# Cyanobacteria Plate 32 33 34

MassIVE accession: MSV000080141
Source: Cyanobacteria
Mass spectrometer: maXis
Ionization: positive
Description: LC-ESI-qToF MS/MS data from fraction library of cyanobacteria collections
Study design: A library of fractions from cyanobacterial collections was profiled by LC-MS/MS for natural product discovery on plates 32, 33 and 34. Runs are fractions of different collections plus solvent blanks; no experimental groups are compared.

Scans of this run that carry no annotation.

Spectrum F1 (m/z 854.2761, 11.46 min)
[117.0915, 581]
[157.1028, 330]
[161.1167, 434]
[173.1155, 490]
[175.1321, 414]
[205.1422, 318]
[208.1364, 325]
[233.1729, 384]
[313.1984, 368]
[389.2498, 332]
[390.2531, 368]
[433.2761, 631]
[447.2907, 1000]
[491.3203, 562]
[505.3342, 772]
[549.3626, 492]
[563.3765, 601]
[593.3862, 442]
[607.4071, 660]
[621.4153, 489]
[665.4440, 678]
[679.4591, 493]
[680.4661, 379]
[709.4664, 363]
[723.4863, 655]
[724.4901, 333]
[737.4989, 566]
[781.5250, 399]
[782.5368, 325]
[811.5413, 383]
[825.5514, 482]
[849.9441, 336]
[850.5834, 369]
[852.2443, 791]
[852.5797, 519]
[854.2777, 643]

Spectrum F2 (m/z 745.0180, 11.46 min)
[161.1173, 602]
[175.1311, 634]
[205.1418, 602]
[208.1367, 500]
[277.2009, 483]
[331.2101, 406]
[375.2358, 448]
[389.2497, 492]
[395.2508, 406]
[415.2664, 404]
[433.2738, 410]
[447.2967, 646]
[475.3032, 747]
[491.3170, 1000]
[492.3232, 443]
[504.3314, 481]
[505.3362, 674]
[535.3420, 450]
[549.3638, 973]
[563.3783, 560]
[579.3669, 462]
[593.3821, 680]
[594.3859, 466]
[607.4000, 682]
[621.4155, 602]
[651.4293, 609]
[652.4314, 628]
[665.4418, 661]
[679.4509, 460]
[709.4690, 500]
[721.4744, 512]
[723.4851, 623]
[741.4951, 494]
[741.8243, 418]
[742.7639, 649]
[745.0136, 657]

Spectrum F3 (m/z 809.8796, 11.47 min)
[115.0771, 284]
[129.0857, 152]
[173.1165, 130]
[175.1332, 194]
[233.1783, 154]
[309.2252, 133]
[313.2774, 283]
[389.2468, 187]
[447.2950, 186]
[491.3123, 185]
[505.3368, 201]
[549.3544, 337]
[550.3617, 158]
[563.3729, 147]
[593.3810, 239]
[608.4061, 156]
[651.4287, 214]
[665.4358, 193]
[679.4579, 283]
[709.4637, 138]
[723.4789, 233]
[724.4920, 218]
[755.5019, 227]
[767.5063, 167]
[769.2732, 154]
[782.5217, 140]
[794.5246, 172]
[801.5515, 153]
[802.5588, 162]
[805.5834, 138]
[807.2277, 705]
[807.5563, 622]
[807.8920, 414]
[808.2303, 440]
[808.3012, 141]
[809.8784, 1000]

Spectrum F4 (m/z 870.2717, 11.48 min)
[115.0748, 170]
[117.0919, 374]
[150.0964, 188]
[157.1026, 199]
[157.1232, 306]
[161.1172, 148]
[175.1349, 262]
[199.1299, 170]
[233.1743, 211]
[389.2536, 206]
[433.2816, 261]
[447.2903, 229]
[491.3209, 181]
[505.3318, 318]
[549.3612, 248]
[563.3813, 406]
[607.4061, 322]
[608.4042, 200]
[621.4175, 293]
[651.4307, 150]
[665.4456, 228]
[679.4614, 273]
[709.4738, 268]
[723.4847, 357]
[735.4735, 162]
[737.4984, 243]
[781.5215, 272]
[795.5376, 189]
[839.5677, 186]
[866.9190, 235]
[867.2614, 182]
[867.5888, 191]
[868.0788, 268]
[868.2776, 204]
[868.6115, 424]
[870.2722, 1000]

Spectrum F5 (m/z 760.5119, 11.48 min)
[175.1340, 119]
[433.2743, 81]
[447.2945, 99]
[505.3374, 93]
[535.3384, 103]
[535.4295, 153]
[536.4302, 84]
[549.3607, 202]
[591.3867, 86]
[607.4029, 135]
[608.4127, 76]
[651.4280, 161]
[665.4435, 100]
[679.4577, 88]
[695.4522, 106]
[709.4739, 144]
[721.4781, 119]
[721.9877, 78]
[722.4811, 79]
[737.4959, 86]
[738.5049, 83]
[747.2444, 161]
[747.5003, 86]
[753.5029, 93]
[757.0129, 258]
[757.2664, 243]
[757.5144, 135]
[757.7499, 110]
[758.0060, 774]
[758.2556, 1000]
[758.5081, 708]
[758.5918, 100]
[758.7556, 700]
[758.8521, 244]
[759.0073, 256]
[760.5115, 681]

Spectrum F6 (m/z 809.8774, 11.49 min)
[115.0770, 132]
[117.0914, 138]
[173.1189, 115]
[175.1317, 322]
[233.1764, 170]
[389.2515, 111]
[415.2709, 124]
[433.2739, 143]
[447.2905, 129]
[477.3004, 124]
[491.3141, 168]
[505.3387, 130]
[535.3564, 124]
[548.3521, 140]
[549.3566, 236]
[563.3760, 158]
[591.3698, 110]
[593.3896, 110]
[607.3976, 146]
[651.4220, 175]
[652.4407, 119]
[665.4373, 124]
[679.4661, 122]
[695.4472, 152]
[709.4714, 148]
[723.4848, 150]
[724.4895, 134]
[767.5159, 182]
[795.2812, 142]
[802.1934, 127]
[807.2238, 489]
[807.5574, 428]
[807.8919, 392]
[808.0519, 122]
[808.2288, 306]
[809.8789, 1000]

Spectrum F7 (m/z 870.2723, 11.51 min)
[97.0671, 114]
[103.0756, 129]
[113.0595, 127]
[115.0757, 196]
[117.0927, 259]
[161.1176, 146]
[173.1187, 163]
[175.1348, 181]
[219.1583, 150]
[313.2018, 118]
[371.2397, 120]
[389.2525, 166]
[447.2986, 177]
[491.3227, 152]
[505.3348, 381]
[549.3573, 197]
[563.3757, 200]
[607.4059, 139]
[619.4072, 126]
[621.4167, 221]
[651.4293, 151]
[665.4482, 241]
[679.4603, 147]
[709.4705, 158]
[723.4892, 115]
[737.5025, 148]
[782.5179, 138]
[795.5466, 138]
[825.5522, 126]
[853.5887, 115]
[867.2534, 149]
[867.5900, 320]
[868.0521, 119]
[868.2858, 273]
[868.6140, 228]
[870.2717, 1000]

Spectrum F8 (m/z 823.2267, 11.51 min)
[115.0766, 88]
[117.0916, 79]
[157.1028, 133]
[173.1167, 86]
[233.1732, 84]
[389.2476, 80]
[433.2742, 128]
[447.2961, 104]
[448.2984, 88]
[491.3200, 83]
[505.3339, 137]
[563.3788, 180]
[621.4190, 163]
[651.4250, 80]
[679.4558, 205]
[680.4703, 98]
[695.4661, 88]
[723.4847, 133]
[737.5010, 178]
[738.4985, 92]
[767.5208, 102]
[781.5266, 159]
[783.5082, 136]
[783.7701, 156]
[815.8938, 119]
[819.0547, 79]
[819.3018, 121]
[819.5656, 184]
[820.0529, 105]
[820.2986, 297]
[820.5514, 413]
[820.7955, 268]
[821.0532, 220]
[821.2408, 468]
[821.5744, 441]
[823.2296, 1000]

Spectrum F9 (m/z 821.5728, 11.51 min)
[115.0757, 199]
[117.0907, 251]
[233.1761, 207]
[389.2542, 260]
[433.2758, 190]
[447.2928, 354]
[491.3206, 275]
[505.3329, 209]
[549.3627, 311]
[563.3765, 308]
[591.4968, 174]
[592.5000, 262]
[607.3975, 251]
[619.4038, 182]
[621.4239, 294]
[651.4315, 181]
[665.4472, 225]
[666.4418, 184]
[679.4594, 179]
[709.4658, 197]
[767.5105, 195]
[783.5314, 286]
[795.5464, 227]
[796.5433, 174]
[817.5106, 172]
[818.0686, 279]
[818.5223, 269]
[818.8040, 347]
[818.8793, 189]
[819.0540, 326]
[819.3084, 443]
[819.5736, 461]
[819.8049, 181]
[819.9195, 384]
[820.0447, 1000]
[821.5682, 915]

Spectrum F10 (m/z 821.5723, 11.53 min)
[115.0751, 235]
[175.1334, 585]
[186.1230, 236]
[208.1394, 222]
[233.1771, 277]
[389.2505, 310]
[447.2935, 273]
[505.3333, 370]
[563.3726, 513]
[564.3786, 247]
[607.3987, 338]
[608.4042, 255]
[621.4223, 291]
[651.4262, 302]
[665.4468, 292]
[679.4559, 379]
[680.4594, 215]
[695.4463, 226]
[709.4730, 226]
[737.5005, 228]
[767.5225, 267]
[783.7600, 298]
[784.0247, 312]
[814.5864, 234]
[815.9120, 370]
[817.8209, 238]
[818.0756, 252]
[818.5345, 357]
[818.8125, 455]
[818.8793, 277]
[819.0562, 427]
[819.3096, 439]
[819.5615, 920]
[819.9231, 323]
[820.0503, 660]
[821.5765, 1000]

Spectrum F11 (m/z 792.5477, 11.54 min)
[99.0806, 368]
[115.0765, 720]
[117.0934, 477]
[130.0973, 368]
[157.1061, 480]
[175.1339, 389]
[233.1688, 374]
[351.2228, 380]
[357.2350, 377]
[447.2874, 529]
[477.3003, 517]
[491.3180, 444]
[505.3236, 501]
[535.3459, 492]
[548.3443, 383]
[549.3518, 729]
[563.3771, 675]
[593.3830, 456]
[607.3967, 714]
[613.8769, 380]
[638.4180, 459]
[651.4312, 827]
[665.4467, 523]
[679.4562, 389]
[681.4356, 380]
[709.4656, 617]
[723.4910, 951]
[737.5048, 374]
[747.5020, 450]
[753.4965, 435]
[767.5181, 386]
[789.2073, 1000]
[789.2914, 383]
[789.5352, 909]
[789.8627, 839]
[790.1931, 480]

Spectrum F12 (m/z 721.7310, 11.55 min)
[117.0914, 74]
[161.1169, 70]
[208.1377, 69]
[215.1402, 66]
[233.1749, 95]
[375.2353, 76]
[389.2507, 151]
[407.2820, 68]
[433.2751, 90]
[447.2949, 158]
[453.2893, 72]
[491.3199, 156]
[492.3171, 56]
[504.3256, 66]
[505.3362, 130]
[506.3412, 73]
[533.3430, 73]
[549.3600, 128]
[563.3770, 135]
[590.3770, 60]
[593.3875, 114]
[594.3968, 66]
[607.4024, 183]
[621.4186, 121]
[651.4366, 59]
[652.4326, 64]
[665.4435, 119]
[695.4584, 68]
[701.4745, 72]
[709.4680, 64]
[710.4676, 61]
[714.9954, 57]
[715.9877, 70]
[716.2388, 150]
[716.7369, 62]
[721.7333, 1000]

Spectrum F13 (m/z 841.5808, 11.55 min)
[97.0644, 173]
[113.0570, 108]
[117.0905, 223]
[150.0951, 112]
[161.1184, 218]
[172.1083, 145]
[173.1183, 135]
[175.1372, 241]
[179.1174, 172]
[233.1770, 138]
[433.2839, 115]
[503.3187, 121]
[549.3615, 256]
[563.3832, 134]
[593.3807, 186]
[605.3928, 115]
[607.3957, 143]
[617.5045, 208]
[649.4214, 129]
[665.4490, 186]
[709.4629, 145]
[723.4899, 146]
[725.5076, 115]
[775.5344, 123]
[781.5298, 121]
[820.4643, 128]
[825.5443, 141]
[837.5598, 150]
[837.9034, 588]
[838.2352, 135]
[838.5620, 368]
[838.8985, 156]
[839.2258, 158]
[839.4919, 1000]
[839.9182, 146]
[841.5812, 481]

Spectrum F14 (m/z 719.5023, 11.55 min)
[117.0906, 301]
[173.1162, 411]
[175.1322, 421]
[331.2093, 243]
[375.2339, 276]
[433.2769, 374]
[447.2906, 238]
[448.2963, 278]
[491.3208, 525]
[504.3214, 377]
[505.3374, 565]
[506.3356, 339]
[526.8428, 264]
[533.8436, 297]
[535.3450, 263]
[547.3491, 325]
[549.3629, 646]
[561.3610, 330]
[563.3743, 755]
[593.3889, 433]
[607.3997, 1000]
[621.4171, 351]
[651.4257, 513]
[665.4412, 788]
[666.4427, 283]
[677.4399, 249]
[679.4656, 287]
[709.4672, 438]
[715.0001, 255]
[715.9871, 302]
[716.2278, 292]
[716.4859, 389]
[716.7439, 326]
[717.9777, 251]
[719.4986, 283]

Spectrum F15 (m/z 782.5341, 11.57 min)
[115.0765, 286]
[117.0904, 606]
[157.1049, 318]
[175.1313, 268]
[219.1586, 242]
[375.2357, 382]
[389.2526, 305]
[433.2786, 420]
[447.2936, 378]
[477.3047, 238]
[491.3207, 625]
[492.3251, 260]
[505.3316, 343]
[535.3431, 327]
[549.3665, 443]
[562.3651, 317]
[584.3796, 258]
[593.3866, 419]
[607.4009, 488]
[613.9026, 242]
[637.4158, 255]
[651.4314, 448]
[665.4492, 447]
[679.4708, 334]
[695.4601, 441]
[709.4718, 369]
[721.4640, 244]
[723.4874, 307]
[760.8524, 277]
[767.5123, 342]
[776.7863, 244]
[778.5298, 323]
[779.0288, 259]
[780.2832, 238]
[780.5191, 373]
[782.5352, 1000]

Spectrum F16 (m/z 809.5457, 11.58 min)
[115.0753, 117]
[117.0906, 71]
[157.1052, 79]
[161.1161, 100]
[175.1315, 110]
[186.1234, 76]
[331.2111, 76]
[375.2316, 69]
[433.2722, 119]
[475.2985, 86]
[477.3224, 70]
[491.3217, 103]
[505.3354, 117]
[533.3328, 68]
[549.3616, 115]
[563.3776, 96]
[593.3859, 98]
[607.4015, 79]
[619.4039, 89]
[621.4152, 94]
[622.4150, 69]
[651.4290, 110]
[665.4496, 130]
[679.4589, 69]
[709.4752, 103]
[737.5073, 71]
[753.5073, 86]
[767.5225, 77]
[794.7863, 98]
[806.2773, 70]
[806.9042, 101]
[807.0613, 71]
[807.2274, 248]
[807.5622, 257]
[807.8932, 241]
[809.5461, 1000]

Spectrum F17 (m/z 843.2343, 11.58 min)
[117.0915, 160]
[129.0927, 73]
[161.1161, 79]
[175.1350, 119]
[215.1374, 81]
[313.1971, 79]
[389.2488, 171]
[433.2769, 102]
[447.2921, 134]
[491.3163, 128]
[549.3570, 157]
[561.3612, 72]
[563.3767, 90]
[607.4055, 142]
[637.4244, 90]
[665.4505, 84]
[680.4769, 70]
[709.4738, 139]
[710.4731, 84]
[723.4957, 91]
[737.4973, 70]
[753.4994, 74]
[768.5147, 75]
[781.5369, 85]
[823.2333, 113]
[823.5512, 130]
[825.5561, 79]
[835.9169, 73]
[839.4929, 359]
[839.5676, 90]
[840.4987, 286]
[840.9144, 73]
[841.2404, 270]
[841.4981, 163]
[841.5803, 266]
[843.2359, 1000]

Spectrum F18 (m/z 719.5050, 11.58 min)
[117.0907, 342]
[157.1240, 316]
[161.1194, 274]
[172.1077, 279]
[175.1345, 303]
[179.1134, 300]
[219.1574, 398]
[237.1608, 268]
[266.1783, 268]
[375.2390, 450]
[389.2519, 314]
[447.2910, 365]
[475.3024, 293]
[477.3065, 436]
[482.3150, 322]
[491.3209, 609]
[504.3292, 274]
[504.8265, 303]
[505.3330, 382]
[533.3492, 478]
[535.3506, 341]
[549.3617, 1000]
[563.3802, 599]
[564.3829, 469]
[593.3892, 560]
[607.3994, 717]
[608.4089, 366]
[621.4145, 366]
[651.4315, 560]
[652.4254, 297]
[665.4468, 719]
[679.4584, 359]
[696.4558, 292]
[709.4754, 499]
[716.2388, 267]
[716.7428, 351]

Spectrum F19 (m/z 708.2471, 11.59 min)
[115.0751, 392]
[161.1201, 427]
[175.1343, 573]
[266.1788, 498]
[302.2053, 425]
[331.2081, 752]
[360.2367, 377]
[375.2389, 465]
[389.2536, 475]
[424.2742, 385]
[433.2760, 671]
[447.2951, 479]
[453.2919, 490]
[505.3345, 821]
[517.3444, 394]
[531.3607, 377]
[533.3469, 429]
[540.3505, 410]
[549.3634, 862]
[563.3741, 435]
[568.3674, 398]
[593.3881, 908]
[605.3970, 419]
[607.4031, 721]
[621.4151, 629]
[622.4221, 536]
[651.4301, 1000]
[665.4432, 971]
[679.4570, 483]
[704.9742, 681]
[705.9814, 477]

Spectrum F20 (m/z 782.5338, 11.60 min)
[97.0658, 231]
[117.0908, 259]
[147.1015, 187]
[161.1180, 304]
[186.1270, 204]
[219.1600, 188]
[375.2332, 325]
[389.2484, 237]
[433.2751, 253]
[446.2801, 333]
[447.2981, 201]
[491.3187, 375]
[505.3369, 234]
[535.3429, 212]
[549.3604, 414]
[555.3548, 275]
[561.3568, 170]
[563.3768, 193]
[577.3657, 195]
[593.3864, 599]
[607.4026, 245]
[637.4183, 173]
[651.4232, 338]
[663.4257, 264]
[665.4501, 351]
[677.4462, 180]
[695.4567, 209]
[709.4738, 255]
[723.4867, 297]
[753.4981, 322]
[754.4974, 195]
[767.5119, 444]
[778.5176, 296]
[779.5317, 180]
[780.6355, 174]
[782.5351, 1000]

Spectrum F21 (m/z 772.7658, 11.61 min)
[101.0622, 278]
[115.0739, 289]
[117.0911, 495]
[161.1175, 351]
[173.1171, 356]
[175.1320, 261]
[186.1268, 582]
[219.1593, 406]
[313.2733, 250]
[375.2361, 386]
[389.2490, 291]
[459.2969, 278]
[491.3205, 261]
[505.3334, 268]
[535.3491, 321]
[549.3622, 514]
[607.4073, 296]
[613.4097, 296]
[621.4213, 300]
[637.4160, 371]
[651.4333, 479]
[652.4292, 491]
[657.9229, 262]
[665.4452, 560]
[695.4568, 642]
[696.4592, 252]
[709.4788, 332]
[723.4870, 369]
[758.2636, 486]
[758.5083, 394]
[758.7588, 356]
[769.2598, 537]
[769.5065, 480]
[769.8424, 309]
[770.2842, 262]
[772.7620, 1000]

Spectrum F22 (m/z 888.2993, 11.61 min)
[99.0808, 324]
[115.0765, 616]
[117.0926, 598]
[157.1071, 523]
[175.1329, 1000]
[179.1166, 361]
[205.1423, 350]
[208.1364, 438]
[219.1606, 638]
[331.2092, 380]
[389.2552, 333]
[448.2973, 332]
[491.3208, 507]
[503.3198, 377]
[505.3347, 435]
[549.3603, 473]
[561.3602, 361]
[563.3748, 768]
[593.3954, 503]
[607.4044, 475]
[621.4197, 540]
[665.4445, 614]
[709.4670, 460]
[723.4862, 549]
[737.4963, 536]
[767.5067, 332]
[781.5284, 505]
[811.5442, 366]
[825.5524, 353]
[883.6016, 371]
[884.6260, 350]
[884.9470, 580]
[885.5941, 326]
[886.2654, 875]
[886.6001, 855]
[888.2997, 562]

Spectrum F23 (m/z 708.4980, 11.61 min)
[103.0745, 394]
[117.0913, 376]
[157.1024, 394]
[175.1342, 747]
[179.1142, 442]
[208.1379, 469]
[244.1665, 442]
[375.2343, 356]
[389.2494, 626]
[431.2779, 495]
[433.2789, 489]
[447.2944, 703]
[478.3155, 341]
[489.3179, 386]
[491.3225, 940]
[505.3358, 535]
[511.3357, 422]
[535.3454, 467]
[549.3624, 992]
[563.3765, 574]
[593.3899, 537]
[607.4062, 1000]
[608.4110, 456]
[619.4013, 337]
[621.4169, 461]
[652.4399, 339]
[665.4443, 531]
[679.4659, 448]
[703.9891, 380]
[705.4877, 527]
[705.7368, 402]
[706.4810, 461]

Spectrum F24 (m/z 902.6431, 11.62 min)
[115.0766, 619]
[117.0912, 968]
[157.1042, 315]
[157.1240, 341]
[161.1176, 436]
[175.1337, 699]
[186.1221, 355]
[219.1584, 290]
[389.2492, 365]
[447.2927, 836]
[491.3186, 515]
[505.3356, 738]
[535.3520, 306]
[549.3615, 650]
[563.3804, 385]
[593.3887, 304]
[607.4041, 628]
[619.4039, 297]
[621.4171, 654]
[622.4244, 406]
[651.4275, 642]
[665.4470, 912]
[666.4454, 374]
[679.4586, 467]
[709.4719, 478]
[723.4857, 1000]
[737.5039, 299]
[767.5146, 541]
[781.5332, 476]
[825.5540, 471]
[839.5733, 434]
[883.5944, 448]
[897.6103, 428]
[898.6166, 603]
[898.9536, 311]
[902.6428, 985]

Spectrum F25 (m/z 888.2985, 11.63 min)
[103.0773, 289]
[115.0767, 365]
[117.0917, 1000]
[157.1035, 305]
[157.1221, 283]
[161.1179, 612]
[173.1171, 445]
[175.1328, 569]
[179.1159, 322]
[233.1729, 299]
[313.2006, 347]
[375.2325, 467]
[389.2498, 349]
[433.2759, 442]
[447.2962, 399]
[491.3231, 495]
[505.3361, 288]
[549.3674, 318]
[563.3784, 313]
[607.4035, 486]
[621.4200, 646]
[622.4202, 333]
[665.4475, 599]
[679.4572, 472]
[723.4884, 542]
[737.5082, 335]
[767.5175, 303]
[781.5260, 456]
[837.5514, 307]
[884.5997, 458]
[884.9492, 325]
[885.2813, 541]
[885.6166, 410]
[886.2734, 802]
[886.6001, 851]
[888.3047, 780]

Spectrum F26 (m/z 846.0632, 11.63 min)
[117.0906, 144]
[175.1339, 128]
[186.1216, 88]
[233.1749, 111]
[302.7089, 75]
[331.2094, 84]
[389.2529, 90]
[433.2777, 110]
[447.2944, 159]
[594.3895, 81]
[607.4000, 111]
[618.5101, 78]
[621.4180, 99]
[651.4289, 131]
[652.4265, 110]
[665.4443, 130]
[679.4583, 82]
[723.4842, 111]
[753.4988, 84]
[775.5337, 179]
[776.5363, 86]
[778.5345, 81]
[782.5327, 97]
[831.5553, 74]
[841.5845, 106]
[841.9175, 108]
[842.2434, 72]
[842.5890, 90]
[842.9014, 503]
[843.2381, 1000]
[843.5686, 584]
[843.8286, 83]
[843.9081, 324]
[844.2371, 299]
[844.5576, 168]
[846.0617, 245]

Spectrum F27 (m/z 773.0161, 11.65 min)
[101.0793, 439]
[115.0760, 723]
[117.0926, 588]
[130.1000, 420]
[143.1031, 386]
[161.1163, 630]
[179.1164, 633]
[219.1612, 383]
[313.2748, 774]
[335.2592, 888]
[433.2806, 420]
[447.2949, 540]
[459.2887, 396]
[477.3060, 409]
[491.3192, 545]
[497.3127, 418]
[535.3455, 598]
[548.3438, 391]
[549.3585, 521]
[562.3746, 569]
[562.8624, 529]
[563.3779, 447]
[591.4924, 583]
[607.3958, 598]
[651.4318, 569]
[679.4653, 399]
[709.4728, 654]
[758.2503, 386]
[758.7472, 404]
[767.5154, 460]
[769.2723, 449]
[769.5176, 612]
[769.7556, 593]
[770.5325, 449]
[771.2742, 630]
[773.0144, 1000]

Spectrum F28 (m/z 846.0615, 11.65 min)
[117.0928, 271]
[150.0915, 113]
[173.1156, 85]
[233.1727, 101]
[244.1631, 115]
[266.1796, 94]
[317.2019, 87]
[375.2346, 95]
[433.2830, 89]
[491.3177, 142]
[549.3604, 110]
[607.4025, 159]
[617.5159, 110]
[621.4082, 107]
[651.4286, 100]
[665.4407, 112]
[679.4571, 95]
[709.4706, 105]
[723.4849, 136]
[738.4985, 90]
[767.5081, 97]
[775.5355, 115]
[809.7784, 91]
[811.5422, 89]
[823.5477, 89]
[837.5536, 85]
[841.9233, 156]
[842.2470, 270]
[842.5668, 154]
[842.9073, 717]
[843.2388, 1000]
[843.5660, 932]
[843.8338, 86]
[843.9036, 409]
[844.2345, 263]
[846.0600, 167]

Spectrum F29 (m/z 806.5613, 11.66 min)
[117.0916, 781]
[161.1165, 363]
[175.1349, 552]
[179.1170, 477]
[215.1419, 345]
[291.2159, 389]
[313.1989, 591]
[331.2053, 411]
[361.2209, 348]
[424.2711, 448]
[433.2896, 628]
[447.2907, 443]
[491.3228, 487]
[505.3367, 1000]
[535.3431, 448]
[549.3600, 355]
[564.3782, 392]
[593.3930, 387]
[607.4023, 423]
[621.4218, 469]
[651.4318, 458]
[679.4612, 638]
[709.4725, 409]
[723.4853, 808]
[737.5064, 396]
[753.4937, 640]
[767.5149, 674]
[802.5468, 365]
[803.5377, 472]
[803.8787, 762]
[804.5556, 396]
[804.8873, 365]
[806.5605, 535]

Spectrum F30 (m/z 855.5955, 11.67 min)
[115.0763, 102]
[117.0912, 333]
[173.1172, 130]
[175.1325, 281]
[233.1761, 190]
[375.2369, 131]
[389.2520, 184]
[433.2815, 100]
[447.2932, 276]
[491.3196, 169]
[505.3359, 324]
[549.3605, 140]
[563.3766, 250]
[607.3989, 227]
[621.4198, 299]
[622.4227, 143]
[651.4285, 112]
[665.4466, 196]
[666.4478, 130]
[679.4598, 153]
[709.4666, 139]
[723.4877, 288]
[724.4917, 129]
[735.4825, 101]
[737.4974, 213]
[738.5093, 109]
[767.5189, 133]
[781.5280, 246]
[795.5464, 158]
[839.5718, 147]
[849.9233, 110]
[852.5755, 174]
[852.9166, 167]
[853.5952, 213]
[853.9462, 223]
[855.5969, 1000]

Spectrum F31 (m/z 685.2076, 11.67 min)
[117.0908, 108]
[157.1010, 92]
[175.1329, 82]
[186.1224, 115]
[208.1350, 132]
[244.1702, 81]
[255.1584, 81]
[266.1837, 85]
[375.2395, 104]
[388.2654, 80]
[389.2490, 205]
[433.2821, 157]
[447.2932, 204]
[460.3029, 96]
[491.3234, 150]
[505.3336, 233]
[518.3395, 115]
[539.8563, 91]
[549.3576, 216]
[561.3686, 97]
[563.3784, 238]
[569.3718, 97]
[593.3881, 132]
[607.4019, 211]
[608.4051, 134]
[619.4005, 110]
[621.4165, 134]
[651.4291, 129]
[665.4435, 162]
[666.4500, 101]
[679.4583, 157]
[680.4626, 89]
[682.7192, 82]
[685.2089, 1000]

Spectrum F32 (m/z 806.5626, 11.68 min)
[99.0795, 428]
[115.0755, 478]
[117.0907, 501]
[157.1019, 475]
[161.1163, 617]
[175.1323, 499]
[208.1409, 437]
[331.2114, 439]
[389.2513, 764]
[395.2642, 428]
[433.2754, 956]
[477.3095, 466]
[491.3266, 546]
[505.3354, 1000]
[549.3599, 558]
[563.3842, 611]
[593.3868, 770]
[607.4023, 876]
[619.3957, 434]
[648.4305, 463]
[679.4523, 504]
[695.4562, 584]
[709.4673, 953]
[723.4880, 569]
[753.4963, 416]
[773.0162, 413]
[801.5557, 569]
[802.2270, 454]
[803.5344, 590]
[804.5408, 749]
[804.8806, 587]
[806.5561, 428]

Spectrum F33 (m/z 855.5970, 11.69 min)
[115.0765, 111]
[117.0922, 117]
[155.1080, 85]
[161.1154, 108]
[173.1186, 138]
[175.1344, 85]
[233.1757, 126]
[255.1564, 78]
[389.2500, 166]
[433.2800, 78]
[447.2927, 216]
[491.3222, 97]
[505.3347, 258]
[549.3615, 166]
[561.3655, 93]
[563.3812, 152]
[607.4045, 187]
[621.4197, 127]
[651.4307, 88]
[665.4488, 204]
[679.4646, 178]
[723.4847, 145]
[724.4921, 154]
[737.5045, 137]
[767.5186, 102]
[781.5322, 108]
[795.5472, 101]
[825.5527, 80]
[839.5693, 123]
[850.5779, 82]
[852.2394, 87]
[852.5750, 143]
[852.9122, 118]
[853.6041, 191]
[853.9461, 235]
[855.5992, 1000]

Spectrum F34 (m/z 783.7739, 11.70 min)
[113.0606, 55]
[115.0769, 59]
[117.0913, 91]
[161.1160, 77]
[173.1164, 58]
[175.1329, 83]
[179.1165, 66]
[205.1452, 74]
[266.1750, 66]
[389.2489, 82]
[419.2650, 58]
[475.3056, 73]
[491.3196, 110]
[497.3181, 57]
[505.3337, 91]
[519.3337, 63]
[535.3462, 94]
[549.3626, 135]
[593.3842, 87]
[607.4050, 104]
[651.4306, 84]
[665.4464, 98]
[695.4539, 84]
[709.4708, 156]
[737.4962, 75]
[747.7498, 62]
[753.4974, 105]
[754.5058, 60]
[767.5159, 68]
[778.2751, 87]
[778.5295, 67]
[781.0536, 83]
[781.2949, 89]
[781.5423, 110]
[781.7984, 69]
[783.7747, 1000]

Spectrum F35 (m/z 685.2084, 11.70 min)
[117.0940, 123]
[186.1234, 136]
[208.1413, 156]
[244.1632, 202]
[277.2069, 103]
[295.2034, 165]
[302.2081, 148]
[331.2137, 141]
[389.2512, 203]
[417.2561, 127]
[424.2765, 140]
[433.2793, 166]
[447.2919, 330]
[448.3009, 159]
[482.3112, 132]
[491.3214, 226]
[492.3255, 116]
[495.3275, 115]
[505.3345, 225]
[506.3468, 124]
[533.3557, 111]
[540.3500, 143]
[549.3614, 220]
[561.3605, 166]
[563.3788, 128]
[564.3779, 167]
[591.3970, 119]
[597.8827, 139]
[607.4028, 191]
[621.4190, 162]
[623.4025, 106]
[665.4499, 164]
[679.4605, 217]
[679.7168, 133]
[682.9780, 242]
[685.2095, 1000]

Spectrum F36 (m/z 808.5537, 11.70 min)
[115.0761, 153]
[175.1325, 155]
[179.1135, 129]
[208.1314, 169]
[233.1770, 142]
[375.2318, 126]
[388.2428, 159]
[389.2535, 189]
[433.2814, 169]
[491.3220, 151]
[505.3379, 269]
[535.3524, 179]
[549.3580, 200]
[561.3690, 153]
[563.3790, 213]
[591.3831, 129]
[607.4076, 131]
[608.4008, 155]
[622.4234, 126]
[637.4134, 129]
[665.4486, 416]
[666.4487, 178]
[695.4660, 172]
[709.4777, 166]
[723.4855, 187]
[737.9870, 144]
[768.5142, 153]
[797.5336, 189]
[799.8950, 138]
[801.8792, 131]
[806.0357, 189]
[806.2294, 171]
[806.5768, 344]
[806.7972, 156]
[806.9135, 158]
[808.5563, 1000]

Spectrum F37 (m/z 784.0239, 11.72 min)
[117.0911, 105]
[157.1047, 72]
[161.1153, 110]
[179.1139, 84]
[233.1760, 86]
[433.2795, 67]
[447.2933, 77]
[491.3165, 97]
[505.3397, 68]
[548.3595, 74]
[549.3630, 145]
[555.3608, 82]
[562.8748, 65]
[563.3767, 112]
[584.3891, 81]
[593.3890, 87]
[594.3939, 64]
[607.4067, 113]
[637.4064, 73]
[651.4274, 87]
[657.4418, 67]
[665.4410, 108]
[695.4568, 88]
[709.4747, 159]
[723.4874, 79]
[747.2430, 87]
[747.4894, 92]
[753.4952, 75]
[760.1714, 65]
[760.5075, 99]
[768.5134, 61]
[780.8568, 68]
[781.2911, 69]
[781.5396, 138]
[782.2861, 214]
[784.0259, 1000]

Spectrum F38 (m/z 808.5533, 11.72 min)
[115.0765, 160]
[117.0905, 233]
[143.1053, 201]
[161.1171, 138]
[165.0997, 137]
[208.1353, 130]
[233.1748, 160]
[389.2565, 135]
[415.2843, 163]
[433.2776, 271]
[505.3300, 160]
[533.3353, 250]
[535.3502, 143]
[564.3845, 155]
[607.4080, 305]
[613.4035, 153]
[621.4181, 332]
[628.9067, 188]
[635.4359, 205]
[651.4294, 185]
[679.4604, 170]
[709.4676, 163]
[723.4860, 145]
[737.5135, 192]
[739.4961, 198]
[754.5070, 132]
[767.5115, 174]
[797.5229, 182]
[805.5700, 188]
[805.8015, 154]
[806.0352, 295]
[806.5675, 206]
[806.8109, 133]
[808.5558, 1000]

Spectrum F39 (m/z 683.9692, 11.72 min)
[157.1015, 456]
[175.1350, 385]
[215.1451, 421]
[235.1654, 335]
[237.1579, 376]
[255.1622, 374]
[266.1756, 553]
[277.1829, 311]
[301.2010, 286]
[302.2056, 371]
[311.2163, 304]
[375.2307, 371]
[433.2772, 620]
[434.2849, 280]
[446.2907, 331]
[447.2939, 1000]
[489.3148, 501]
[491.3156, 405]
[492.3128, 443]
[505.3355, 655]
[512.3284, 324]
[550.3657, 371]
[561.3631, 315]
[563.3801, 926]
[608.4072, 367]
[621.4227, 799]
[652.4387, 280]
[663.4362, 340]
[665.4468, 705]
[666.4521, 434]
[679.4609, 423]
[679.9730, 432]
[680.2094, 329]
[681.6420, 354]
[681.9545, 441]
[683.9747, 472]

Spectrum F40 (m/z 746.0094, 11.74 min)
[117.0909, 183]
[161.1167, 203]
[175.1327, 197]
[179.1138, 161]
[186.1231, 169]
[375.2358, 169]
[389.2527, 260]
[433.2809, 244]
[446.2777, 238]
[447.2905, 411]
[453.2926, 200]
[491.3193, 348]
[505.3333, 248]
[533.3466, 227]
[535.3444, 280]
[549.3589, 403]
[550.3635, 201]
[563.3771, 374]
[605.3873, 171]
[607.4063, 343]
[608.4075, 210]
[621.4210, 272]
[651.4280, 401]
[665.4412, 257]
[666.4465, 168]
[695.4579, 177]
[709.4709, 416]
[710.4764, 233]
[723.4835, 391]
[724.4816, 178]
[741.4990, 160]
[741.7538, 333]
[742.0130, 193]
[743.7390, 240]
[743.9897, 165]
[746.0092, 1000]
